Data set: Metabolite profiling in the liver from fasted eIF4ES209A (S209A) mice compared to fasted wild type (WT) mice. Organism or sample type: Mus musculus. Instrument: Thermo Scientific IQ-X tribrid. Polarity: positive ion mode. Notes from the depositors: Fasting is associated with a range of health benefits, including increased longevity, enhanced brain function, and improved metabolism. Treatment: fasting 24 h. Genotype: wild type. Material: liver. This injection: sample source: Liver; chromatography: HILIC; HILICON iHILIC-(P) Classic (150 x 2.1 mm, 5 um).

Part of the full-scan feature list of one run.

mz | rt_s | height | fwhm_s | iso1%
808.145 | 382 | 1.6e5 | 11 | 38
230.102 | 382 | 1.6e5 | 8 | -
381.160 | 382 | 1.4e5 | 8 | -
87.351 | 382 | 8.5e4 | 9 | -
229.118 | 382 | 8.3e4 | 14 | -
315.159 | 382 | 8.0e4 | 9 | -
300.278 | 382 | 7.4e4 | 16 | -
258.134 | 382 | 7.4e4 | 9 | -
171.089 | 382 | 7.0e4 | 16 | -
261.080 | 382 | 6.9e4 | 8 | -
150.055 | 382 | 6.5e4 | 12 | -
144.102 | 382 | 6.0e4 | 9 | -
366.158 | 382 | 5.4e4 | 6 | -
796.070 | 382 | 4.6e4 | 11 | 152
204.098 | 382 | 4.5e4 | 9 | -
409.177 | 382 | 4.3e4 | 6 | -
231.124 | 382 | 4.2e4 | 70 | -
87.353 | 382 | 4.1e4 | 8 | -
130.050 | 382 | 4.0e4 | 16 | -
245.150 | 382 | 4.0e4 | 33 | -
116.143 | 382 | 3.9e4 | 14 | -
172.133 | 382 | 3.9e4 | 11 | -
131.118 | 382 | 3.4e4 | 17 | -
141.066 | 382 | 3.4e4 | 16 | -
253.148 | 382 | 3.4e4 | 16 | -
139.110 | 382 | 3.4e4 | 30 | -
228.196 | 382 | 3.1e4 | 11 | -
97.076 | 382 | 3.0e4 | 17 | -
215.103 | 382 | 2.9e4 | 11 | -
144.138 | 382 | 2.7e4 | 9 | -
125.107 | 382 | 2.6e4 | 59 | -
137.065 | 382 | 2.6e4 | 16 | -
229.155 | 384 | 3.0e5 | 11 | 13
122.083 | 384 | 2.6e5 | 8 | -
100.112 | 384 | 1.7e5 | 8 | -
370.102 | 384 | 1.1e5 | 9 | -
212.083 | 384 | 1.1e5 | 16 | -
320.171 | 384 | 9.4e4 | 8 | -
122.073 | 384 | 8.9e4 | 6 | -
126.091 | 384 | 7.9e4 | 8 | -
84.081 | 384 | 7.1e4 | 9 | -
402.189 | 384 | 5.4e4 | 6 | -
233.915 | 384 | 5.0e4 | 9 | -
116.107 | 384 | 3.7e4 | 9 | -
126.022 | 384 | 3.6e4 | 11 | -
167.082 | 384 | 3.6e4 | 34 | -
104.072 | 384 | 3.5e4 | 12 | -
170.082 | 384 | 3.4e4 | 12 | -
178.107 | 385 | 1.2e5 | 8 | -
134.081 | 385 | 5.3e4 | 8 | -
123.964 | 385 | 3.7e4 | 26 | -
304.176 | 387 | 2.2e5 | 6 | -
261.145 | 387 | 1.6e5 | 6 | -
547.181 | 388 | 3.7e5 | 6 | -
302.087 | 388 | 1.8e5 | 14 | -
162.095 | 390 | 3.0e5 | 11 | -
269.040 | 390 | 1.9e5 | 6 | -
115.123 | 390 | 1.3e5 | 12 | -
758.268 | 390 | 1.2e5 | 6 | -
258.064 | 391 | 2.7e5 | 12 | -
370.247 | 391 | 1.0e5 | 6 | -
162.656 | 393 | 3.4e5 | 8 | -
161.571 | 393 | 3.3e5 | 8 | -
240.054 | 393 | 2.6e5 | 12 | -
85.028 | 393 | 2.1e5 | 9 | -
133.061 | 393 | 2.0e5 | 11 | -
166.053 | 394 | 3.6e5 | 11 | -
320.171 | 394 | 2.2e5 | 9 | -
206.102 | 396 | 2.8e5 | 17 | -
189.030 | 396 | 2.5e5 | 7 | -
230.102 | 396 | 1.3e5 | 4 | -
160.125 | 397 | 2.2e5 | 7 | -
160.140 | 399 | 3.8e5 | 7 | -
264.108 | 399 | 2.1e5 | 9 | -
124.039 | 399 | 2.6e4 | 18 | -
102.128 | 400 | 4.0e5 | 68 | -
198.089 | 400 | 1.9e5 | 11 | -
292.096 | 400 | 1.8e5 | 8 | -
485.199 | 400 | 1.4e5 | 8 | -
275.124 | 400 | 1.4e5 | 9 | -
101.060 | 400 | 1.1e5 | 7 | -
332.146 | 400 | 1.1e5 | 18 | -
171.089 | 400 | 9.9e4 | 20 | -
264.127 | 400 | 9.7e4 | 8 | -
189.123 | 400 | 9.7e4 | 8 | -
127.050 | 400 | 9.3e4 | 9 | -
283.122 | 400 | 7.9e4 | 17 | -
83.546 | 400 | 7.3e4 | 7 | -
80.049 | 400 | 7.3e4 | 9 | -
109.076 | 400 | 6.4e4 | 24 | -
117.074 | 400 | 6.1e4 | 8 | -
147.114 | 400 | 5.9e4 | 6 | -
261.108 | 400 | 5.9e4 | 6 | -
240.108 | 400 | 5.9e4 | 18 | -
359.104 | 400 | 5.4e4 | 11 | -
188.092 | 400 | 5.1e4 | 9 | -
168.066 | 400 | 5.1e4 | 22 | -
313.176 | 400 | 5.0e4 | 18 | -
252.048 | 400 | 4.0e4 | 17 | -
269.107 | 400 | 3.9e4 | 26 | -
